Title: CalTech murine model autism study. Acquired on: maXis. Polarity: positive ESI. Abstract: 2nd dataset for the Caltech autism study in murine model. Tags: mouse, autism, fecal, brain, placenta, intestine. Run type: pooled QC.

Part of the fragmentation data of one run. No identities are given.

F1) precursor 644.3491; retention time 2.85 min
644.3445 999
379.1806 111
376.1682 122
339.2086 102
255.1455 148
251.1266 111
229.1046 298
201.1052 221
153.1027 171
120.0760 104

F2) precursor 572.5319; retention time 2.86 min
569.2936 82
549.7827 88
527.0040 86
526.5062 999
506.2815 102
244.9504 78
149.0159 262
133.0609 122
86.0963 138
84.0820 90

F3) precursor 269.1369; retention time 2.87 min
269.1387 999
229.9973 112
224.0534 93
222.9943 139
198.9650 93
191.0217 90
177.0041 76
171.0028 87
149.0092 68
127.0309 65

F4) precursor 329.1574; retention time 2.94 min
329.1573 999
295.9992 125
283.0801 103
280.8846 99
267.1206 106
251.0488 99
224.0565 110
191.0768 99
185.1327 106
135.0815 103

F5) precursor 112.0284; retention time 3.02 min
112.0288 999
109.0006 128
106.0278 111
102.0243 145
100.0324 136
99.0173 173
97.0298 124
93.0200 140
88.0041 169

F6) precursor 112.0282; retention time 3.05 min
112.0278 999
99.0206 136
97.0291 117
97.0045 110
94.0105 87
93.0185 295
88.0262 333

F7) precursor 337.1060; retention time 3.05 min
337.1043 999
332.2231 107
323.0605 96
314.2113 96
276.9015 87
270.1631 93
257.1388 82
200.0829 90
131.0551 90
129.1029 93

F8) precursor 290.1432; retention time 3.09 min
290.1411 999
286.1252 144
284.9429 110
249.9794 97
227.1294 152
209.0488 102
187.1476 144
162.0818 123
137.0994 148
99.0847 93

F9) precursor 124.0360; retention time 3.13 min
124.0352 999
112.0328 815

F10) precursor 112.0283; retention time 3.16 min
112.0297 999
108.9636 95
97.0131 95
95.0204 133
93.0224 133
90.0162 103
88.0198 140

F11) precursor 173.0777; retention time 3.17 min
168.0224 125
165.0128 135
150.0155 999
149.9775 176
148.9769 110
147.0370 125
146.0441 120
143.9941 130
135.0325 120
104.0019 115

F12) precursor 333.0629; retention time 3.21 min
333.0617 999
331.2710 27
331.2044 61
331.1737 75
313.1603 71
258.0086 36
228.9025 27
201.0937 30
181.9417 31
149.0620 75

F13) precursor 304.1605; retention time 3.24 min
258.1587 288
257.3135 288
240.1278 248
235.9926 272
215.0227 232
182.1532 999
148.0094 232
144.9335 256
121.1037 256
95.0484 256

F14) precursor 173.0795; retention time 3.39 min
173.0776 999
167.9479 113
151.0175 121
150.0130 332
149.9400 121
144.9873 121
132.0044 105
130.0352 117
113.0623 138
112.0153 121

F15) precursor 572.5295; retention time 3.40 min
554.2298 158
547.0195 150
535.5068 173
527.0118 207
526.5078 999
526.4447 158
520.3214 195
447.4663 161
130.9968 165
86.0994 199

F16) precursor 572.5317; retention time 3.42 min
570.2881 114
530.0063 93
527.0029 247
526.5076 999
526.3099 133
442.8070 93
431.4184 102
428.4229 100
420.1150 90
131.0034 90

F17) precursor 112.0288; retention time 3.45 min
112.0291 999
106.0388 101
106.0178 137
102.0251 74
100.0128 94
99.0227 94
97.0285 118
93.0234 125
88.0241 132
79.0191 72

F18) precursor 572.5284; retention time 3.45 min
547.0235 145
527.5160 101
526.5042 999
459.8174 101
441.9622 115
349.4272 101
334.9263 93
185.0833 98
184.0752 109
131.0038 145

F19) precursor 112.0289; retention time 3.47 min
112.0285 999
99.0200 117
98.0045 127
93.0206 301
84.0149 61
75.0367 64

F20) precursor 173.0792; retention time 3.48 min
173.0812 443
167.9532 98
150.0119 999
149.9449 145
149.0080 51
143.9993 84
132.0047 210
122.0221 140
90.9510 89

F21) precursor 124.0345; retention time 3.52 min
84.9587 515
80.0481 999

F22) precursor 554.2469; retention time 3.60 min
554.2427 999
551.4084 58
537.2398 130
536.2433 185
526.4699 55
524.2422 63
518.2260 146
417.6607 51
397.0670 58
300.2875 62

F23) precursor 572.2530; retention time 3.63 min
572.2457 244
570.3395 500
570.2169 999
554.2527 277
553.2063 293
552.2051 377
534.1956 407
480.2776 255
462.2606 269
184.0762 280

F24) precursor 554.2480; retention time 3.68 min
554.2472 999
538.2328 30
537.2425 88
537.1757 39
536.2377 346
518.2224 168
508.2655 29
501.2238 28
500.2075 29
447.1729 33

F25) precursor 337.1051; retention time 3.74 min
337.1026 999
335.2389 91
335.1173 120
326.1602 85
247.9586 93
221.1116 91
147.0686 96
137.0975 93
131.0614 88
107.0861 88

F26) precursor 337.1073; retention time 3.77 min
337.1079 999
335.2183 108
335.1768 93
331.6965 78
329.1904 75
306.1029 88
278.9151 80
203.0052 75
169.0157 70
150.9728 80

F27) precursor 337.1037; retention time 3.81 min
337.1032 999
335.1937 130
302.0532 95
301.0636 119
294.9639 116
284.8288 95
280.0000 116
192.9803 119
167.0341 89
136.9823 95

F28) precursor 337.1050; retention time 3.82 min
337.1071 999
293.9403 82
289.1160 82
265.0878 82
226.2232 100
221.0722 77
219.0456 65
217.1054 82
184.0758 59
141.0073 91

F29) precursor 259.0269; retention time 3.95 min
244.1359 118
231.0406 101
226.0220 125
223.0499 999
202.9973 114
184.9870 239
167.0252 132
166.9807 392
149.0139 264
131.0019 156

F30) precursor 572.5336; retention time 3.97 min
535.5102 592
527.0139 310
526.5048 999
451.4738 157
377.2269 153
355.2665 268
307.9969 171
251.0095 273
214.0223 153
167.0197 166

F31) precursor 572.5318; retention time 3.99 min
569.4150 91
535.5159 130
527.5215 96
526.5087 999
457.2638 94
431.9948 104
428.6830 91
167.0232 112
149.0097 140
131.0013 130

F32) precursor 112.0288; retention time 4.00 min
112.0289 999
106.0155 106
100.0161 106
99.0205 106
98.0089 131
97.0287 241
97.0070 113
93.0206 120
93.0071 109
90.0165 102

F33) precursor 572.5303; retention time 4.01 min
547.0259 249
543.9898 174
527.0045 402
526.5093 999
526.0800 182
488.4817 174
332.1971 170
258.9608 153
205.0886 149
149.0139 153

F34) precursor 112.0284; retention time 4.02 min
112.0280 999
109.0206 135
101.9495 71
100.0301 112
100.0158 157
99.0199 326
93.0196 348
84.0145 112

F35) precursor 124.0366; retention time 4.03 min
124.0572 186
124.0412 114
123.0558 999
123.0210 54

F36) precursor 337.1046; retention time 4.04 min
337.1028 999
249.0231 224
236.9645 121
229.0799 142
155.0468 121
151.1145 121
151.0070 134
149.0142 125
93.0616 185
84.0812 134

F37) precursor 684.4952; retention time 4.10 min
684.4940 999
667.3593 133
649.1412 141
615.1178 161
582.9133 149
550.8218 157
486.0177 145
449.3351 188
225.0042 137
129.1018 133

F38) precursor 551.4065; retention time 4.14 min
551.4089 999
545.2726 157
533.3934 102
527.0037 224
507.2108 104
394.3002 99
390.2031 104
377.9212 97
279.1120 97
170.1115 99

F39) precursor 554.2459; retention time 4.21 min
554.2468 999
537.2413 51
536.2381 112
520.2342 12
519.2297 24
518.2270 150
501.2217 29
500.2170 92
500.1567 14
240.9962 13

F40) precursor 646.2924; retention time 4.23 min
646.2892 58
573.2625 64
572.2547 91
556.2499 108
555.2515 324
554.2463 999
537.2473 42
536.2379 188
518.2228 53
500.2131 67

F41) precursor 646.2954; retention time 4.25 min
572.2631 117
556.2424 64
555.2434 173
554.2477 999
537.2363 35
536.2401 125
519.2363 45
518.2252 50
501.2208 34
500.2132 61

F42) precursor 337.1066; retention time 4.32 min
337.1060 999
277.8873 156
254.0037 103
240.9617 141
231.0011 118
188.0748 111
187.1469 114
169.0214 149
151.0946 122
121.0659 141

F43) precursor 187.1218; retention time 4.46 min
187.1229 999
181.9468 74
165.0739 157
163.9431 90
163.1140 128
158.0049 74
144.9632 69
125.0643 80
114.9999 106
78.9251 93

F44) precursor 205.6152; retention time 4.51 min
203.1107 999
194.1082 663
185.1052 235
183.1414 212
181.0244 152
176.0940 221
152.0591 161
150.0102 212
143.0545 152
140.0693 157

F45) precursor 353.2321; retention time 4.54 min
353.2339 999
351.2130 148
351.1839 71
335.0038 106
328.9804 80
315.1962 94
291.0753 94
286.2389 71
276.9071 86
238.0374 77

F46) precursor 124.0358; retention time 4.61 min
124.0347 999
122.0429 516
113.9651 250

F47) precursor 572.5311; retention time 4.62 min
570.2214 158
527.5060 273
527.0021 299
526.6231 213
526.5056 999
506.0034 171
355.2667 149
149.0128 286
147.0838 179
135.0077 158

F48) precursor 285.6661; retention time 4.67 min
272.1568 484
260.1474 664
251.1434 323
242.1397 254
236.1364 199
233.1317 248
224.1255 999
215.1160 270
206.1218 251
162.0619 177

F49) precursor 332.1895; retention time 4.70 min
332.1912 999
317.1710 53
274.8841 49
258.1220 81
212.1122 195
169.0704 131
154.1253 67
149.0582 59
132.0108 141
107.0842 105

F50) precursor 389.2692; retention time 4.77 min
389.2670 888
373.2740 407
372.2589 167
371.2599 611
355.2643 335
354.2509 203
353.2490 999
335.2374 359
271.1711 118
193.1252 104

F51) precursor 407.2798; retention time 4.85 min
407.2767 621
405.2577 100
389.2696 959
372.2682 169
371.2593 397
354.2540 223
353.2492 999
335.2390 276
243.1386 139
213.1648 95

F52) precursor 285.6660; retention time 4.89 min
274.1565 195
272.1577 999
263.1496 540
260.1478 281
242.1385 266
233.1318 968
224.1250 892
215.1217 447
206.0986 162
190.0963 269

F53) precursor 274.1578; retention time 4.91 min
272.1528 500
263.1499 270
233.1330 820
224.1241 999
215.1210 413
207.1115 189
196.1066 255
191.0847 194
154.0857 209
113.9624 255

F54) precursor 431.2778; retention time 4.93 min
431.2745 999
429.2491 131
411.2357 118
355.2564 124
305.2302 58
293.1755 103
237.1085 200
210.1227 77
209.1202 79
159.1191 64

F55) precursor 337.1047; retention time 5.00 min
337.1083 999
334.9087 107
328.3799 173
321.2037 115
303.0667 201
245.1886 103
197.1179 140
167.0204 136
165.0101 115
129.0640 173

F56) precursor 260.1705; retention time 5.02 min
260.1675 999
224.0539 219
223.0490 520
203.0164 99
202.9993 120
184.9849 152
156.1731 149
149.0095 412
131.0036 181
113.0551 93

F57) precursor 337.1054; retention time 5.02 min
337.1042 999
328.2339 162
258.0110 170
248.1009 157
246.9616 132
222.0722 119
151.0922 132
142.1330 136
141.0696 123
133.1033 136

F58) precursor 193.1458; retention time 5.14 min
165.0750 283
149.0112 234
138.1247 306
135.0441 684
129.0601 216
119.0422 175
112.0293 932
84.0803 230
83.0715 999
82.0620 292

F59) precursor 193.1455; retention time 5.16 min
166.0769 276
157.0757 262
153.0721 166
148.0370 152
121.0342 465
120.0609 147
112.0246 216
84.0791 253
83.0735 999
82.0653 414

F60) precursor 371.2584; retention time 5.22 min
371.2624 999
355.2679 123
353.2427 117
323.1533 139
318.0852 104
278.2194 135
270.2014 132
201.0347 107
159.1221 101
107.0841 101

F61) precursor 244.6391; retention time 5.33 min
243.1337 142
242.1360 999
233.1321 593
224.1297 208
215.1221 155
202.0740 77
197.1020 77
191.1091 77
173.1300 80
122.1035 88

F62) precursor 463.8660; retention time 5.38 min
437.3453 155
436.8510 226
428.3487 708
428.2907 180
427.8477 939
419.8491 124
419.3401 564
418.8405 999
410.8407 186
409.8315 246

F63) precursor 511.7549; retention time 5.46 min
511.7569 132
501.2495 233
500.7480 488
500.2474 999
481.0815 191
425.1000 167
293.0188 95
279.0389 143
219.0193 101
85.0304 96

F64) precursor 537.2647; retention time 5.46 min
537.2700 320
501.2454 185
500.7494 684
500.2437 999
491.2404 240
481.0848 296
279.0325 251
219.0202 141
201.1656 148
189.0093 137

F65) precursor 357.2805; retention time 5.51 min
357.2776 999
311.0361 157
275.1986 127
181.1228 144
175.1439 189
163.1506 206
147.1169 176
109.1076 186
107.0851 131
81.0713 150

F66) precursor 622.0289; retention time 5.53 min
622.0293 999
619.3283 44
540.0021 102
477.9991 56
476.0042 93
413.9857 62
287.9457 47
254.9221 52
243.9398 50
202.0842 57

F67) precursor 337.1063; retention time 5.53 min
337.1071 999
335.2208 921
318.6613 170
318.2133 353
318.1900 174
317.2183 742
299.2029 234
225.0213 188
180.1028 353
81.0727 156

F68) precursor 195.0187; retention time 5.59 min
186.9894 425
181.0623 849
171.0630 774
168.0203 599
166.9724 749
151.0964 525
142.9772 574
135.0477 949
130.9957 999
97.9811 574

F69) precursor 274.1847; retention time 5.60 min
274.1840 999
253.0029 84
234.9160 87
228.9996 82
228.1764 242
217.1148 93
185.1368 71
181.9537 95
170.1948 517
104.9896 95

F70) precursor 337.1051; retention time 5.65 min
337.1042 999
318.6552 83
301.2219 149
248.1396 83
229.0007 124
207.1049 88
173.1390 94
169.0244 91
89.0599 80
85.0266 77

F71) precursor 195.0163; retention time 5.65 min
190.9938 777
184.9913 500
172.9796 555
167.0287 999
166.1599 611
150.9187 472
135.0461 555
134.0099 638
130.9926 777
128.9840 861

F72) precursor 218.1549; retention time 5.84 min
218.1527 999
216.0660 89
200.1501 182
195.0153 93
194.9806 113
179.1214 89
177.0081 96
146.1042 137
120.0466 532
88.9580 127

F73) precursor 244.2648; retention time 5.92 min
244.2627 999
221.0748 93
208.2465 93
192.1869 104
189.1159 98
185.0729 81
143.0999 56
111.0821 84
97.0638 84
95.0896 87

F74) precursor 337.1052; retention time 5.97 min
337.1042 999
335.2167 959
223.1480 169
218.1974 149
187.1118 283
184.9843 149
173.0119 179
161.0575 169
128.9514 159
111.1209 184

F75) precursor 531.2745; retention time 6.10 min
531.2750 288
411.1814 32
397.2033 87
264.1319 32
263.1273 143
135.0801 40
133.0657 98
120.0885 77
119.0858 999
118.0862 25

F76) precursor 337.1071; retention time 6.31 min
337.1069 999
335.2196 634
331.2259 125
326.1912 178
295.9435 109
279.1229 140
263.0065 140
216.0198 115
107.0839 194
81.0703 112

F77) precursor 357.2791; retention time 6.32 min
357.2771 999
355.2338 176
195.1422 150
176.9662 133
159.1110 108
156.0684 119
149.1346 247
135.1183 133
133.0633 238
119.0843 179

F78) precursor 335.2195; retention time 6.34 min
335.2197 999
314.8588 75
300.0302 59
299.0826 57
282.1466 57
242.1879 57
239.1770 63
199.9853 65
190.1955 77
177.9934 63

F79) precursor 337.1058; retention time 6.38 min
337.1051 999
335.2621 119
335.2168 457
312.9921 119
289.9648 115
286.2313 142
263.1088 146
246.9551 119
237.9993 291
131.9520 122

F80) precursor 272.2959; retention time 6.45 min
272.2928 999
253.2234 126
211.0751 89
206.0653 130
204.9313 86
167.1434 96
148.0440 86
139.0366 142
137.1350 96
84.0888 71

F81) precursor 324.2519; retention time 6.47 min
324.2527 999
307.2010 60
303.1685 60
294.9229 77
292.9550 101
290.9225 56
288.0050 81
244.1984 58
165.0054 58
155.1283 58

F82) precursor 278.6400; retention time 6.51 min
270.1339 677
241.1003 559
240.1029 508
212.0460 626
207.0766 559
200.9836 593
185.0203 508
184.0787 999
150.1067 525
75.0410 491

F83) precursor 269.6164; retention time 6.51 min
236.0915 516
227.0849 533
226.1217 749
226.1017 500
172.9508 999
169.0594 733
149.0100 633
135.1010 533
107.0865 466
94.0228 649

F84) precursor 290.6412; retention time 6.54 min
282.1347 584
245.1014 460
240.0979 460
239.0573 505
228.9760 920
198.9693 550
184.0757 999
178.0445 494
154.9442 752
136.9297 584

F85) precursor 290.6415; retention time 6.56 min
282.1313 491
274.1891 559
246.9925 576
240.0973 474
237.0295 525
233.9858 508
228.9818 559
198.9670 508
184.0676 999
162.9449 593

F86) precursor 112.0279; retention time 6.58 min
112.0280 999
109.0186 546
107.0140 287
106.0166 472
99.0173 314
98.0092 564
97.0114 259
93.0193 592
88.0240 305

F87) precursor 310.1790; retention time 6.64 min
310.1802 999
296.1564 53
266.9635 51
230.0011 91
206.1220 46
199.2422 46
184.0709 113
179.0513 53
163.1051 53
156.1105 49

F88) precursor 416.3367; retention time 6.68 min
416.3384 999
414.2800 86
397.3059 123
391.2010 68
237.2394 81
184.0745 127
135.0818 202
133.0654 149
119.0847 578
85.0282 129

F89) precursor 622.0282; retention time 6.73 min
622.0295 999
619.2794 175
540.0078 97
477.9960 82
413.9778 45
393.9659 50
337.2757 74
324.2467 47
244.9265 52
203.0601 45

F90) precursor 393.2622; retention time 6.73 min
393.2589 559
391.2454 999
391.1699 108
390.2274 62
319.2036 56
317.2348 52
244.1280 62
217.0791 57
206.0639 67
128.0948 56

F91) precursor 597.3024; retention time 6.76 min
580.3000 65
579.2960 145
561.2988 62
338.2795 158
337.2719 999
335.0768 104
317.0663 94
304.2085 64
261.0347 91
155.0121 88

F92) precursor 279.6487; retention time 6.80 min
241.1055 168
240.1021 999
184.0748 929
181.0269 241
163.0145 176
154.9452 198
149.1306 187
124.9990 422
88.0390 206
86.0949 295

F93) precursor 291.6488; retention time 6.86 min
240.1010 666
228.9786 400
219.2097 558
216.9752 375
184.0745 999
172.9511 558
154.9420 583
93.0682 375
88.0419 466
85.1060 350

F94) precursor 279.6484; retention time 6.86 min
228.9823 999
210.9719 392
192.9635 285
190.9565 580
172.9575 410
154.9449 384
149.0226 937
136.9297 392
121.1120 375
111.0802 303

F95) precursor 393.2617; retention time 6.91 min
393.2592 999
391.2467 364
391.1493 63
350.2521 59
329.1997 69
289.1532 73
205.9875 57
161.0652 63
145.0716 65
104.1082 61

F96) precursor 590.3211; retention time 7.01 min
590.3193 999
587.8157 130
587.3265 96
532.2541 293
531.2454 623
449.2157 85
367.1912 130
357.7712 85
104.1087 414
86.0973 148

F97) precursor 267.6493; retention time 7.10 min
241.1120 129
240.0992 839
190.9580 254
184.0743 999
181.0269 190
172.9515 211
167.0435 146
162.9563 134
136.9397 155
104.0976 129

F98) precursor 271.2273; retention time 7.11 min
271.2250 999
253.2212 142
207.0163 142
205.1168 142
188.9414 161
167.1472 133
155.1521 199
109.0973 156
95.0869 170
81.0703 350

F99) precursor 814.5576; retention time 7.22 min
520.3282 41
519.3254 279
518.3226 999
460.2529 58
459.2486 384
313.2748 48
146.9823 37
104.1077 100

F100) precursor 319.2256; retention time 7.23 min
319.2267 999
317.2315 65
314.0305 142
301.2079 103
296.1272 49
295.1442 80
294.1414 55
258.0063 78
256.0146 74
184.0763 81
